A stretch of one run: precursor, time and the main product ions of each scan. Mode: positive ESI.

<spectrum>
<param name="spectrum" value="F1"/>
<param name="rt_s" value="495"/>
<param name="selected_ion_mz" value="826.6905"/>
<mz>184.0734 614.6240 632.6433 654.6177 767.5923 768.5916 778.6096 815.7009 816.7045 824.0378</mz>
<intensity>36 1 1 10 3 4 23 100 2 1</intensity>
</spectrum>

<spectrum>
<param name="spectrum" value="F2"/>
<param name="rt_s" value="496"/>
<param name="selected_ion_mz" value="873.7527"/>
<mz>184.0733 786.6039 814.5790 815.7010 873.7539</mz>
<intensity>15 3 1 100 17</intensity>
</spectrum>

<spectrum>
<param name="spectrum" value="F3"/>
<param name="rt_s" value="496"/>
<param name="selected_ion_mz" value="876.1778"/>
<mz>184.0742 654.6165 815.6915 816.6027 816.6331 817.7068 837.6824 838.6863 846.1682 876.1718</mz>
<intensity>29 6 10 18 8 32 27 18 41 100</intensity>
</spectrum>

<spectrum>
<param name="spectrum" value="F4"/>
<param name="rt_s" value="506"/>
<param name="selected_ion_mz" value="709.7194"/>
<mz>59.0637 88.1134 236.2369 264.2684 586.5805 604.6019 608.4058 610.6122 622.6137 709.7141</mz>
<intensity>1 26 3 7 3 56 1 3 21 100</intensity>
</spectrum>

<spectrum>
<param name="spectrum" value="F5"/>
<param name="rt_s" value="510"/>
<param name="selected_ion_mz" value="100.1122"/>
<mz>53.0425 55.0578 83.0878 100.1143</mz>
<intensity>4 100 74 68</intensity>
</spectrum>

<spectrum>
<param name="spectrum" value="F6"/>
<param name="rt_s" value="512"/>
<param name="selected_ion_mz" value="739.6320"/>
<mz>282.2793 369.3508 370.3612 581.5392 630.6227 634.6265 654.6339 680.5039 704.5715 739.6221</mz>
<intensity>7 4 7 7 5 6 6 4 5 100</intensity>
</spectrum>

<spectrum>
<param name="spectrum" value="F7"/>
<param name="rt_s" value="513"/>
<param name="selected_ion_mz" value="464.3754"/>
<mz>74.0980 88.1113 100.1159 236.1378 381.2084 406.2737 431.0861 447.1017 447.1271 464.3807</mz>
<intensity>63 7 5 7 14 5 26 5 8 100</intensity>
</spectrum>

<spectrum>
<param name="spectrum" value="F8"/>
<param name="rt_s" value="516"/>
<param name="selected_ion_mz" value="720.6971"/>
<mz>59.0637 184.0744 579.5334 619.6053 619.6251 621.6292 633.6457 644.6277 718.4008 720.6943</mz>
<intensity>6 3 16 2 3 1 2 2 1 100</intensity>
</spectrum>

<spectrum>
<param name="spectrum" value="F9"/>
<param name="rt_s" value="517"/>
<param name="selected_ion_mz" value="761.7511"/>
<mz>184.0737 185.0757 264.2687 278.2854 282.2820 614.6270 626.6239 644.6343 662.6434 761.7512</mz>
<intensity>16 3 11 5 2 2 9 100 32 26</intensity>
</spectrum>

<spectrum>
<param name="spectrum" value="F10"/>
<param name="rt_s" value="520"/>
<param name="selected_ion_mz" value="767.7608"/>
<mz>132.1383 184.0761 308.2965 309.2988 361.2730 362.2827 650.6495 668.6550 708.5105 767.7617</mz>
<intensity>48 4 9 10 5 5 33 100 5 59</intensity>
</spectrum>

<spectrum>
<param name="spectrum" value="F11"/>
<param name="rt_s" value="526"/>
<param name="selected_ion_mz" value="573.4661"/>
<mz>59.0632 191.0680 292.1183 348.1826 349.1816 404.2427 405.2466 460.3053 461.3017 573.4664</mz>
<intensity>19 8 2 5 2 5 2 6 5 100</intensity>
</spectrum>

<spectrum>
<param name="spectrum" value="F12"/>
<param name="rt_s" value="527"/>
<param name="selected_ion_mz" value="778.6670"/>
<mz>88.1136 221.0475 237.0450 461.2923 473.3289 489.3270 725.6097 743.6184 761.6310 778.6576</mz>
<intensity>2 12 2 5 20 2 8 74 7 100</intensity>
</spectrum>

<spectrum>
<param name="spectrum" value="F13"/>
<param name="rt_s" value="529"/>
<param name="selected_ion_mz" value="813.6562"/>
<mz>184.0730 185.0765 477.3927 628.5382 672.6289 673.6327 753.5985 795.6709</mz>
<intensity>100 3 2 7 3 4 8 4</intensity>
</spectrum>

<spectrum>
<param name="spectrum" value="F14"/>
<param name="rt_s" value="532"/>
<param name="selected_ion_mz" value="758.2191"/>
<mz>184.0727 281.0523 341.0215 355.0734 415.0316 429.0880 503.1099 672.6125 673.6229 758.2203</mz>
<intensity>21 13 6 5 4 5 16 3 6 100</intensity>
</spectrum>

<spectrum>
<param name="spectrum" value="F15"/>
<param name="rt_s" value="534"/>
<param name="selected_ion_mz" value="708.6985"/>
<mz>59.0633 264.2668 409.3326 411.3478 435.3485 575.5057 609.6357 632.6346 650.6553 708.6978</mz>
<intensity>12 1 2 8 7 4 2 3 1 100</intensity>
</spectrum>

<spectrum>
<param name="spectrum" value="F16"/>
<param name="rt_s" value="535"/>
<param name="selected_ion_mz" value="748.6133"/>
<mz>184.0729 432.3531 446.3629 629.5344 648.4564 648.4865 649.4652 649.6542 730.5981 748.6132</mz>
<intensity>8 7 1 1 7 1 25 1 3 100</intensity>
</spectrum>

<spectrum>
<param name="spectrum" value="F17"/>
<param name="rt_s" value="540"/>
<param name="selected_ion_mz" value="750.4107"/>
<mz>88.1126 432.3515 633.6344 651.6582 709.3806 715.6171 750.4114</mz>
<intensity>3 4 1 2 100 2 15</intensity>
</spectrum>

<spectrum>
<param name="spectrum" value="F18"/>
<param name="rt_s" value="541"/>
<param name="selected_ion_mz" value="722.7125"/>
<mz>59.0632 369.3526 425.3607 463.3774 579.5366 607.5702 623.6548 646.6514 704.6945 722.7126</mz>
<intensity>9 1 1 1 1 2 3 3 1 100</intensity>
</spectrum>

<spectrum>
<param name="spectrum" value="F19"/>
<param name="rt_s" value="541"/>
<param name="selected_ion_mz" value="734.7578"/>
<mz>184.0725 435.3523 437.3629 461.3648 547.4723 575.5048 601.5197 635.6472 717.6077 734.7590</mz>
<intensity>55 23 50 42 21 100 17 15 23 23</intensity>
</spectrum>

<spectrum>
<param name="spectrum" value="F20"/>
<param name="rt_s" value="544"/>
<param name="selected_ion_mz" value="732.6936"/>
<mz>88.1132 184.0735 369.3493 370.3542 371.3604 645.5981 646.6482 664.6559 697.5901 732.6969</mz>
<intensity>12 10 2 3 3 1 3 1 1 100</intensity>
</spectrum>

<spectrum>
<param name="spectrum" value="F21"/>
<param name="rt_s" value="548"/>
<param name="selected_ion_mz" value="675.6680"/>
<mz>360.3520 640.6267 658.6398 675.6663</mz>
<intensity>32 100 3 11</intensity>
</spectrum>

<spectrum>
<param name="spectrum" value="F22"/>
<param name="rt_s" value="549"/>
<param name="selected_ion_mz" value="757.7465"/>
<mz>55.0568 83.0870 100.1131 337.2415 338.2447 697.5873 755.3154 757.7413</mz>
<intensity>2 4 54 2 1 5 1 100</intensity>
</spectrum>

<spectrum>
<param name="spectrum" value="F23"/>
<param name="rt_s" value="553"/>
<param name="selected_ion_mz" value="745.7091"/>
<mz>70.0674 88.0767 88.1130 184.0734 745.7132</mz>
<intensity>1 24 19 1 100</intensity>
</spectrum>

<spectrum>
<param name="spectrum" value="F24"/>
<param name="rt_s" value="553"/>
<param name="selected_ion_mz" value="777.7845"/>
<mz>59.0622 264.2676 292.2990 310.3083 641.6301 642.6523 660.6635 676.6654 678.6744 777.7808</mz>
<intensity>2 5 10 2 6 8 100 2 31 25</intensity>
</spectrum>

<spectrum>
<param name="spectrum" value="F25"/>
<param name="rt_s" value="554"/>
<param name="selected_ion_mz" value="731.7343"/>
<mz>74.0982 184.0725 185.0723 265.2810 370.3583 503.4977 632.6226 671.6857 695.5833 731.7260</mz>
<intensity>22 17 2 2 2 2 3 3 2 100</intensity>
</spectrum>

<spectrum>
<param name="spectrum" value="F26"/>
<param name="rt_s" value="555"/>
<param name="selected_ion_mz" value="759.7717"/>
<mz>83.0878 100.1136 101.1162 102.1283 184.0742 185.0755 640.6330 757.1575</mz>
<intensity>4 73 19 10 100 19 7 5</intensity>
</spectrum>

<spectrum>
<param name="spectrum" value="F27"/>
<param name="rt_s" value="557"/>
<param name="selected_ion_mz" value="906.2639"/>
<mz>221.0842 281.0510 295.1041 341.0174 355.0706 415.0355 429.0891 503.1055 889.2326 906.2602</mz>
<intensity>3 4 1 5 12 1 18 2 1 100</intensity>
</spectrum>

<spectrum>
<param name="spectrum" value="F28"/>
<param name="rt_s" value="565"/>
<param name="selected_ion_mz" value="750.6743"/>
<mz>88.1132 451.3796 453.3910 477.3951 491.4066 493.4244 549.4896 563.5049 651.6779 715.5920</mz>
<intensity>100 38 31 29 20 36 44 15 14 16</intensity>
</spectrum>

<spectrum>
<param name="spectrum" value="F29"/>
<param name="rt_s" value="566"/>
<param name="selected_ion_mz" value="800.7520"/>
<mz>184.0739 264.2691 479.4116 502.4982 518.4922 520.5085 544.5092 561.4943 782.7411 800.7443</mz>
<intensity>40 22 13 17 28 41 12 9 100 98</intensity>
</spectrum>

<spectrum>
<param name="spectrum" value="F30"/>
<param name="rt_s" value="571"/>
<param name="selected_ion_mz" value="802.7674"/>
<mz>184.0722 503.4056 505.4247 520.5054 522.5251 540.5335 545.4567 601.5156 784.7487 802.7618</mz>
<intensity>9 6 10 9 25 9 6 17 14 100</intensity>
</spectrum>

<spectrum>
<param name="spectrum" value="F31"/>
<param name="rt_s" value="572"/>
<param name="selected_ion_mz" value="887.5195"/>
<mz>159.0757 184.0761 279.1128 347.1765 373.1571 429.1989 429.2235 441.2983 617.3638 887.5106</mz>
<intensity>3 3 2 3 8 3 8 6 4 100</intensity>
</spectrum>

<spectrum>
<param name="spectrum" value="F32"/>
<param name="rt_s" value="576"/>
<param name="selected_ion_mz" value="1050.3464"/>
<mz>88.1135 100.1197 990.4299 1006.4850 1050.3461</mz>
<intensity>26 2 6 6 100</intensity>
</spectrum>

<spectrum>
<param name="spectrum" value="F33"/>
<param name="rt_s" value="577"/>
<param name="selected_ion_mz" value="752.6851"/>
<mz>453.3946 467.4135 479.4082 493.4227 507.4464 521.4556 535.4714 563.5029 577.5190 752.6739</mz>
<intensity>20 4 13 14 5 3 3 11 7 100</intensity>
</spectrum>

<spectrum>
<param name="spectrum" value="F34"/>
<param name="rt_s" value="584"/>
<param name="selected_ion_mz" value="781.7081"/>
<mz>59.0637 184.0730 476.3247 580.5403 598.4812 722.4700 722.5354 746.6211 764.6362 781.6982</mz>
<intensity>7 3 3 2 4 2 3 16 3 100</intensity>
</spectrum>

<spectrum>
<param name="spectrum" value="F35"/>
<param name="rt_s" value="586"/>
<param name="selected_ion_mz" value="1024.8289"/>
<mz>100.1139 184.0740 637.4871 923.7332 939.6855 947.6260 964.6640 1006.8597 1006.8983 1024.8308</mz>
<intensity>4 5 2 1 3 1 2 2 12 100</intensity>
</spectrum>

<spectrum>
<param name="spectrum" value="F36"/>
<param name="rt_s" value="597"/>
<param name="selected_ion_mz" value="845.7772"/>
<mz>546.4597 547.4714 548.4751 549.4876 550.4901 572.4749 574.4902 600.5063 602.5204 828.7150</mz>
<intensity>46 49 86 58 100 72 66 66 38 80</intensity>
</spectrum>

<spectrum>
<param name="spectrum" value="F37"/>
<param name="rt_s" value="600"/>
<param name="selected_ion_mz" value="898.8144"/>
<mz>263.2357 597.4863 598.4901 599.4964 600.5043 601.5082 602.5212 603.5233 863.7383 881.7466</mz>
<intensity>4 12 38 64 84 93 41 45 12 100</intensity>
</spectrum>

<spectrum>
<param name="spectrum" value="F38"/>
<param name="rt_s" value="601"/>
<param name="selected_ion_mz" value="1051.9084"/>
<mz>184.0728 264.2688 615.6260 632.6348 637.4789 769.6636 795.6841 1000.8260 1033.9177 1051.9139</mz>
<intensity>12 1 1 1 1 1 1 1 22 100</intensity>
</spectrum>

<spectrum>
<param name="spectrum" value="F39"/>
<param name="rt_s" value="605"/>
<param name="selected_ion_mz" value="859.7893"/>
<mz>559.4733 560.4763 561.4877 562.4911 563.5048 564.5077 600.5065 601.5186 602.5221 842.7325</mz>
<intensity>23 46 40 72 23 48 48 36 100 46</intensity>
</spectrum>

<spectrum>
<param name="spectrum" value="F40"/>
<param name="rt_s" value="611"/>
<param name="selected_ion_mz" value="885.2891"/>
<mz>264.2684 563.4995 564.5047 580.8284 586.5989 611.4990 866.8285 867.7438 867.8385 885.2880</mz>
<intensity>17 59 25 14 15 17 100 17 24 36</intensity>
</spectrum>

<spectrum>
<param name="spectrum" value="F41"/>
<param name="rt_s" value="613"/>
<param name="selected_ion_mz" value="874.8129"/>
<mz>574.4926 575.4987 576.5073 577.5123 578.5233 579.5266 599.5046 600.5077 601.5114 857.7511</mz>
<intensity>46 75 83 100 60 65 23 78 98 84</intensity>
</spectrum>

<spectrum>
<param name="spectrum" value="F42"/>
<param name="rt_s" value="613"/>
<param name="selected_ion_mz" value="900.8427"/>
<mz>599.5034 600.5067 601.5118 602.5217 603.5256 604.5391 605.5407 627.5266 865.7544 883.7655</mz>
<intensity>34 82 97 88 95 29 32 8 14 100</intensity>
</spectrum>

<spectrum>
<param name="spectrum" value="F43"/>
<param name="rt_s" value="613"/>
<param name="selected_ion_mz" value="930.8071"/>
<mz>88.0764 88.1133 601.5220</mz>
<intensity>23 100 5</intensity>
</spectrum>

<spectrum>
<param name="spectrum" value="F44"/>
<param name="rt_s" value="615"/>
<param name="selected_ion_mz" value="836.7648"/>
<mz>537.4807 538.4932 539.4943 562.4926 563.4949 576.5065 577.5129 578.5211 579.5266 836.7624</mz>
<intensity>8 7 7 8 10 5 10 12 13 100</intensity>
</spectrum>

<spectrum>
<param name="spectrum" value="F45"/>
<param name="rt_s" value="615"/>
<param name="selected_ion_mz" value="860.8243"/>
<mz>561.4864 563.5018 573.4873 575.5024 577.5182 587.5024 589.5180 601.5173 603.5331 843.7433</mz>
<intensity>88 100 13 54 9 61 16 94 19 30</intensity>
</spectrum>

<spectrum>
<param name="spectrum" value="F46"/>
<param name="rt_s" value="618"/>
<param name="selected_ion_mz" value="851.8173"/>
<mz>550.4905 551.4941 552.4985 553.5092 576.5065 577.5092 578.5135 579.5253 580.5269 606.5425</mz>
<intensity>54 97 84 30 52 98 100 45 38 25</intensity>
</spectrum>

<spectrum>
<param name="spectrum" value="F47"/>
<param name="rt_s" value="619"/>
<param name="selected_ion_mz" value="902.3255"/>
<mz>578.5242 579.5254 580.5292 597.8575 601.5176 602.5204 603.5256 604.5365 884.7829 902.3286</mz>
<intensity>27 63 44 21 50 100 42 45 23 45</intensity>
</spectrum>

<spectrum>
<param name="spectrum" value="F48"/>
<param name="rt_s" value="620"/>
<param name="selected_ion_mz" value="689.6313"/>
<mz>135.1172 147.1158 161.1331 175.1469 243.2116 244.2135 259.2411 369.3518 370.3556 672.5807</mz>
<intensity>2 3 3 2 2 1 2 69 100 3</intensity>
</spectrum>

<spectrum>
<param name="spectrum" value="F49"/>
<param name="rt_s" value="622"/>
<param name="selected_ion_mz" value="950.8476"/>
<mz>313.2523 577.5171 601.5179 603.5343 629.5497 649.5180 651.5339 653.5491 677.5505 933.7910</mz>
<intensity>10 9 15 90 15 31 100 42 14 78</intensity>
</spectrum>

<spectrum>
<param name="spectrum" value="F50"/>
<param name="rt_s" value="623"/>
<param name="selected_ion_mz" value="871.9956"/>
<mz>572.5782 573.4933 574.4887 575.5124 576.5107 598.5040 599.5007 600.5082 601.5320 854.7631</mz>
<intensity>19 39 100 38 19 40 27 46 37 52</intensity>
</spectrum>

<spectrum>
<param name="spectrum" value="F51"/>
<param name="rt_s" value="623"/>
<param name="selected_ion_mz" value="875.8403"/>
<mz>575.5012 576.5043 577.5161 578.5191 601.5166 602.5202 603.5359 604.5349 840.7502 858.7609</mz>
<intensity>67 88 65 90 69 100 8 19 7 42</intensity>
</spectrum>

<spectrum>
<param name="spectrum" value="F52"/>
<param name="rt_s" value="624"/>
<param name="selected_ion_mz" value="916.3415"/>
<mz>610.8707 611.8775 612.8842 613.8893 614.8931 916.3359</mz>
<intensity>8 67 61 27 3 100</intensity>
</spectrum>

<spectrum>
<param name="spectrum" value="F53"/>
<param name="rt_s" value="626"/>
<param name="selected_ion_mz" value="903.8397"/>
<mz>600.5066 601.5106 602.5177 603.5250 604.5306 605.5400 606.5436 629.5422 630.5464 886.7841</mz>
<intensity>15 37 63 94 100 74 60 10 9 55</intensity>
</spectrum>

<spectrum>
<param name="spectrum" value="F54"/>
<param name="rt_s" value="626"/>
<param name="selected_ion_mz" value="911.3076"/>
<mz>605.8423 606.8428 607.8550 608.8585 609.8657 610.8713 611.8756 612.8808 905.7536 911.3096</mz>
<intensity>4 17 22 25 13 11 12 6 25 100</intensity>
</spectrum>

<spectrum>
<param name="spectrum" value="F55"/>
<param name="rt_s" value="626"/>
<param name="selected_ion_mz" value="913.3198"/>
<mz>264.2662 591.5309 608.8600 609.8658 610.8718 611.8781 612.8893 613.5174 894.8666 913.3182</mz>
<intensity>6 29 19 27 23 18 7 8 29 100</intensity>
</spectrum>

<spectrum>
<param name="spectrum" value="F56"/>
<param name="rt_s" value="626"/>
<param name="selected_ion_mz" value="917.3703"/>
<mz>611.8776 612.8833 613.8882 614.8923</mz>
<intensity>9 100 60 5</intensity>
</spectrum>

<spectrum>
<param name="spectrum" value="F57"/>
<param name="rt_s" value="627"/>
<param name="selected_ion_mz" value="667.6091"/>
<mz>147.1161 161.1323 162.1363 244.2120 258.2292 369.3514 370.3538 371.3576 372.3611 667.6107</mz>
<intensity>2 3 2 2 2 27 87 100 49 65</intensity>
</spectrum>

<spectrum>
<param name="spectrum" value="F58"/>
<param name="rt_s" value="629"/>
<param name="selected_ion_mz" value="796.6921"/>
<mz>100.1117 184.0743 367.1599 369.3428 523.4725 551.5059 695.5759 736.4964 747.5112 796.6974</mz>
<intensity>21 42 6 15 46 36 100 5 5 45</intensity>
</spectrum>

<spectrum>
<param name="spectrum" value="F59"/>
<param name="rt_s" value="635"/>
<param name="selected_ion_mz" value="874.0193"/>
<mz>369.3515 573.4838 574.4918 574.5916 575.5042 576.5063 599.4958 600.5073 601.5173 856.7586</mz>
<intensity>34 21 44 25 63 92 35 100 23 40</intensity>
</spectrum>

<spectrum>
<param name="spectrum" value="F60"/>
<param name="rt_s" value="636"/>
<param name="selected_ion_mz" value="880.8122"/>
<mz>577.5161 578.5175 579.5267 580.5292 581.5325 604.5356 605.5418 606.5434 607.5467 880.8110</mz>
<intensity>3 7 14 18 11 3 6 12 7 100</intensity>
</spectrum>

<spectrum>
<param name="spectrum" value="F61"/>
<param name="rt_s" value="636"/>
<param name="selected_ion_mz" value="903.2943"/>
<mz>575.4996 577.5187 601.5187 602.5230 603.5338 604.5383 605.5496 606.5532 629.5499 885.7895</mz>
<intensity>2 2 46 7 100 15 40 6 3 6</intensity>
</spectrum>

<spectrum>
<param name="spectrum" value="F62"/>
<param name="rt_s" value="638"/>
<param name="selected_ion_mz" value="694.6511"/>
<mz>253.2601 327.2884 370.3530 371.3569 396.3701 407.2545 579.5325 677.5969 694.6444</mz>
<intensity>1 1 3 2 1 2 100 3 83</intensity>
</spectrum>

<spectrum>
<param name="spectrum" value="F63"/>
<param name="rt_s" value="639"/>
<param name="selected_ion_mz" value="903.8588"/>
<mz>339.2897 578.5195 601.5179 602.5215 603.5330 604.5359 605.5494 606.5523 630.5529 886.7928</mz>
<intensity>3 4 32 60 61 100 28 52 7 19</intensity>
</spectrum>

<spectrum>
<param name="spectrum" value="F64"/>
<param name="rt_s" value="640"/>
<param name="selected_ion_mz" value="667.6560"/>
<mz>135.1168 147.1166 161.1321 175.1476 233.2260 243.2106 244.2134 259.2418 369.3506 370.3544</mz>
<intensity>3 4 4 2 2 3 2 2 79 100</intensity>
</spectrum>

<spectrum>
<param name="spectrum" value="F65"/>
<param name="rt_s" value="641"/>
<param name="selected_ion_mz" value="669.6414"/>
<mz>135.1173 147.1168 148.1198 161.1320 162.1354 244.2132 369.3503 370.3549 371.3582 372.3612</mz>
<intensity>2 2 2 2 2 2 25 82 100 47</intensity>
</spectrum>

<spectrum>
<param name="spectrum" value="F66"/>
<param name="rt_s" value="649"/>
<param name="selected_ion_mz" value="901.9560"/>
<mz>599.5005 600.5031 601.5178 602.5212 602.6271 603.5366 604.5380 628.5375 786.6108 884.7782</mz>
<intensity>8 8 50 100 27 25 52 7 6 21</intensity>
</spectrum>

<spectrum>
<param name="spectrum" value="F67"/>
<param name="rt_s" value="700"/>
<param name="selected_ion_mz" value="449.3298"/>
<mz>59.0629 88.1151 100.1109 102.1283 348.1942 350.3447 362.2211 366.1815 366.2098 388.9941</mz>
<intensity>100 4 2 2 4 11 2 6 8 3</intensity>
</spectrum>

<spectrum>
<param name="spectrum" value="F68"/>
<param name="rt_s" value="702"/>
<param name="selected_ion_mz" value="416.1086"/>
<mz>88.0787 88.1128 251.9799 295.8581 330.9713 355.8630 355.9517 371.9709 380.9218 416.1089</mz>
<intensity>8 100 3 4 6 4 13 3 9 42</intensity>
</spectrum>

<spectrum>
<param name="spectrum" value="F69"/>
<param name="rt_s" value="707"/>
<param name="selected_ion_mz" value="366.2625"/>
<mz>88.1134 201.0465 223.1054 279.0936 279.1779 282.1817 283.1394 324.1942 331.2516 366.2601</mz>
<intensity>60 11 5 100 2 3 2 3 4 24</intensity>
</spectrum>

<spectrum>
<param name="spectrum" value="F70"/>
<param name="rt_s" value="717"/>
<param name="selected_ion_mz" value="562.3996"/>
<mz>88.0743 88.1134 100.1139 359.1739 479.2433 479.2741 502.1195 562.4026</mz>
<intensity>1 22 2 1 1 3 1 100</intensity>
</spectrum>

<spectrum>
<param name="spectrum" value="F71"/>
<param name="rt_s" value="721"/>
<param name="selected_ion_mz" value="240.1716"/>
<mz>84.0820 85.0410 127.0869 149.0228 180.9788 195.1243 198.0862 198.1233 223.1199 240.1707</mz>
<intensity>4 49 100 9 23 4 11 9 6 28</intensity>
</spectrum>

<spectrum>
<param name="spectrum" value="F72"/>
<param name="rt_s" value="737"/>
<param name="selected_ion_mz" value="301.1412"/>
<mz>88.1132 132.9349 180.9783 188.9940 214.1549 222.9073 240.9167 240.9932 241.0364 301.1410</mz>
<intensity>4 4 100 3 9 8 4 5 16 48</intensity>
</spectrum>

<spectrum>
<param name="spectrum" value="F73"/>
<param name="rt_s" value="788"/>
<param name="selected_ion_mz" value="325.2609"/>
<mz>84.0843 88.1132 181.0631 196.1422 208.1681 223.1076 238.1559 242.1915 264.9907 325.2625</mz>
<intensity>10 100 9 13 11 26 23 14 22 82</intensity>
</spectrum>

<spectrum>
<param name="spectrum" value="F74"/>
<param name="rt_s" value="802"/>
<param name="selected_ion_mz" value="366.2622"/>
<mz>88.0769 88.1132 201.0462 223.1082 279.0939 279.1796 282.1829 324.1969 331.2513 366.2603</mz>
<intensity>2 62 11 5 100 2 4 3 4 24</intensity>
</spectrum>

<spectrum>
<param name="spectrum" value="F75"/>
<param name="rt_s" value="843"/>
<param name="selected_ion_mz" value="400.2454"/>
<mz>74.0985 88.0761 88.1135 100.1125 227.0262 235.9476 271.1539 339.9762 383.2803 400.2496</mz>
<intensity>8 11 100 2 2 2 6 4 4 55</intensity>
</spectrum>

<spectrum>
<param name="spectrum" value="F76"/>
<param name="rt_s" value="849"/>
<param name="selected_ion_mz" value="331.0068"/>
<mz>91.0549 98.9844 149.0231 174.9910 176.9895 252.9982 254.9973 262.9818 314.1454 331.0019</mz>
<intensity>18 78 20 16 31 32 21 23 29 100</intensity>
</spectrum>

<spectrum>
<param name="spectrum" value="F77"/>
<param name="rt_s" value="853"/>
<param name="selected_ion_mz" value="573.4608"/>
<mz>59.0630 88.1149 183.1477 407.2086 455.2334 490.2621 513.1698 513.2242 573.4659</mz>
<intensity>21 1 1 1 2 1 2 2 100</intensity>
</spectrum>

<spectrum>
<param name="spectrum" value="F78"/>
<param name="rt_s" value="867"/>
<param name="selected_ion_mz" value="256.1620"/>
<mz>84.0822 85.0411 105.0342 113.9512 127.0857 154.9764 163.0757 195.9534 214.1555 239.1405</mz>
<intensity>10 14 25 20 37 35 67 20 29 100</intensity>
</spectrum>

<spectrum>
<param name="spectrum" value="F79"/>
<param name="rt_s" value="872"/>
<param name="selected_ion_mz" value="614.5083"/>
<mz>100.1129 252.9838 281.0141 295.0274 549.3307 563.3453 579.3748 597.3878 597.4568 614.5162</mz>
<intensity>20 2 7 2 3 8 11 3 2 100</intensity>
</spectrum>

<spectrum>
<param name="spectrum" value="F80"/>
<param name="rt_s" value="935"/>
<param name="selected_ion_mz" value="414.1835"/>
<mz>88.0771 88.1134 102.1285 301.1436 302.1396 331.1281 353.9441 378.9189 397.3193 414.1825</mz>
<intensity>6 100 16 6 9 5 11 22 5 29</intensity>
</spectrum>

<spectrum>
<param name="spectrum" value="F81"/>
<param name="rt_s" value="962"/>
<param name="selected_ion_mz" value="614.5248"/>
<mz>100.1128 281.0136 295.0318 309.0467 549.3246 563.3441 579.3717 579.5342 597.3868 597.4589</mz>
<intensity>100 27 11 10 11 37 40 9 17 15</intensity>
</spectrum>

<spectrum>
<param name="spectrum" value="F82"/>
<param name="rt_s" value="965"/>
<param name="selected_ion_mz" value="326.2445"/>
<mz>88.0773 88.1136 100.1132 181.0141 239.1454 265.9561 265.9979 284.1971 309.2278 326.2455</mz>
<intensity>5 85 5 10 11 8 6 5 18 100</intensity>
</spectrum>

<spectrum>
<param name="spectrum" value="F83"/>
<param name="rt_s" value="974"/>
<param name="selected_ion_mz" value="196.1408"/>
<mz>69.9633 71.9416 112.0511 113.9512 137.1069 154.0971 154.9772 179.0904 179.1105 196.1443</mz>
<intensity>13 9 22 100 5 27 97 2 5 67</intensity>
</spectrum>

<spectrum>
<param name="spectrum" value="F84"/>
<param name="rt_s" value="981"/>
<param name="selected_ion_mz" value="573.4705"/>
<mz>59.0632 183.1541 252.9856 253.9811 453.1887 513.1743 513.2041 556.3391 573.4671</mz>
<intensity>21 1 1 1 1 2 1 1 100</intensity>
</spectrum>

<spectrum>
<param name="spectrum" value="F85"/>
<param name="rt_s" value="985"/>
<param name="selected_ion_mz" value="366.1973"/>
<mz>88.1129 201.0466 223.1064 262.0050 263.0188 279.0930 282.1823 296.9149 324.1910 366.1995</mz>
<intensity>47 11 5 2 2 100 3 2 3 36</intensity>
</spectrum>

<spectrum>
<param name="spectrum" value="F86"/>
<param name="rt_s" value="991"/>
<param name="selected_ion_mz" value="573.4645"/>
<mz>59.0635 261.1139 513.1823 538.3361 573.4651</mz>
<intensity>23 1 1 1 100</intensity>
</spectrum>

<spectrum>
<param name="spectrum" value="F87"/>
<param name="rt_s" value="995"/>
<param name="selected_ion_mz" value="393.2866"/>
<mz>149.0232 150.0267 151.0277 167.0334 168.0373 169.0382 281.1653 297.9143 332.9565 333.0220</mz>
<intensity>100 87 55 10 10 12 10 14 20 12</intensity>
</spectrum>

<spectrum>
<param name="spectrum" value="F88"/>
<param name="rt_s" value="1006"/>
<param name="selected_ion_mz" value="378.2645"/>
<mz>100.1129 201.0463 255.9804 256.9635 257.9237 257.9667 279.0935 295.1790 297.0080 378.2604</mz>
<intensity>24 11 7 17 5 26 100 7 5 31</intensity>
</spectrum>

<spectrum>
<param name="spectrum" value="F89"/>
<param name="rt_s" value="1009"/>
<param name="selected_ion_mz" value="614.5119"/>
<mz>100.1131 266.9987 281.0168 295.0302 309.0449 563.3434 579.3756 597.3837 597.4579 614.5164</mz>
<intensity>22 2 7 2 2 8 10 3 2 100</intensity>
</spectrum>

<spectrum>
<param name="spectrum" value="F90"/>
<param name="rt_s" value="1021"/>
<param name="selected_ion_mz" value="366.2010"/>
<mz>88.0757 88.1133 201.0469 223.1121 279.0939 282.1863 314.9273 324.1992 349.2535 366.2007</mz>
<intensity>3 44 13 5 100 2 2 4 2 37</intensity>
</spectrum>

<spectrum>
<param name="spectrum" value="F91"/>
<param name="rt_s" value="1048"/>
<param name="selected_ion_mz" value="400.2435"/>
<mz>74.0984 88.0767 88.1134 271.1525 279.9310 295.9392 339.9677 383.2327 383.2778 400.2493</mz>
<intensity>8 13 100 4 4 4 10 4 4 74</intensity>
</spectrum>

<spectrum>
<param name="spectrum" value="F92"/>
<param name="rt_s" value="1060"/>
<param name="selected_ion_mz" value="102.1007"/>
<mz>57.0728 58.0684 60.0476 60.0839 72.0828 73.0910 74.0985</mz>
<intensity>3 100 78 55 21 2 69</intensity>
</spectrum>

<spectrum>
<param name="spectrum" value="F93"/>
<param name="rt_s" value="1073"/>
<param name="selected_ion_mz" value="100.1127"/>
<mz>53.0416 55.0577 83.0878 100.1147</mz>
<intensity>4 100 71 59</intensity>
</spectrum>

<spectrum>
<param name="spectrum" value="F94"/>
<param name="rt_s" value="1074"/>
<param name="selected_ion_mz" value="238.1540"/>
<mz>84.0787 84.0855 88.1153 89.1232 100.1099 112.0543 136.9208 196.1098 196.1426 238.1522</mz>
<intensity>22 16 36 7 8 12 24 9 40 100</intensity>
</spectrum>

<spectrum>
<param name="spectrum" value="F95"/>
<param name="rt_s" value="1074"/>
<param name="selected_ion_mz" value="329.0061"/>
<mz>88.0757 98.9854 128.9458 164.9211 174.9920 176.9904 251.0019 252.9985 268.9323 329.0053</mz>
<intensity>5 71 9 11 48 6 24 34 5 100</intensity>
</spectrum>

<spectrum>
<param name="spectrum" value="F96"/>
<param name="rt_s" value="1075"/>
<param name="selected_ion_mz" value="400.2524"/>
<mz>74.1000 88.0766 88.1133 100.1111 121.0692 165.0918 231.1009 271.1520 278.8560 400.2489</mz>
<intensity>13 40 100 5 3 5 3 4 10 64</intensity>
</spectrum>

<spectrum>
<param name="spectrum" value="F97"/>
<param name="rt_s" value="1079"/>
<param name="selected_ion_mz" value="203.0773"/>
<mz>83.0002 101.0080 101.9514 111.0008 142.0384 143.0170 143.0320 143.0562</mz>
<intensity>100 57 16 7 4 20 22 86</intensity>
</spectrum>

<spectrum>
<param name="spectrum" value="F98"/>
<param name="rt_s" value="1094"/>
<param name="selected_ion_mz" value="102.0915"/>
<mz>57.0709 58.0688 60.0475 60.0835 72.0830 74.0978 84.0829 85.0931 102.0931</mz>
<intensity>2 13 100 21 2 7 1 1 92</intensity>
</spectrum>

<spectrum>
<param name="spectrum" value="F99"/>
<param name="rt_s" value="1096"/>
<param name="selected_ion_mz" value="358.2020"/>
<mz>98.9754 152.0612 214.9531 215.0245 229.0428 247.0489 256.9640 297.9923 317.0233 341.0938</mz>
<intensity>5 3 7 2 4 3 97 2 4 100</intensity>
</spectrum>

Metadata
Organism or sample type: Homo sapiens
Study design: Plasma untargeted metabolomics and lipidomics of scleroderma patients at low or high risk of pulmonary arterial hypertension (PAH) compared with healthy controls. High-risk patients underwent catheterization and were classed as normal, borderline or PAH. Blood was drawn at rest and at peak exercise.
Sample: treatment: peak exercise; method: reversed-phase LC-MS, positive mode, QTOF; material: plasma; clinical group: scleroderma, low risk of PAH
Project: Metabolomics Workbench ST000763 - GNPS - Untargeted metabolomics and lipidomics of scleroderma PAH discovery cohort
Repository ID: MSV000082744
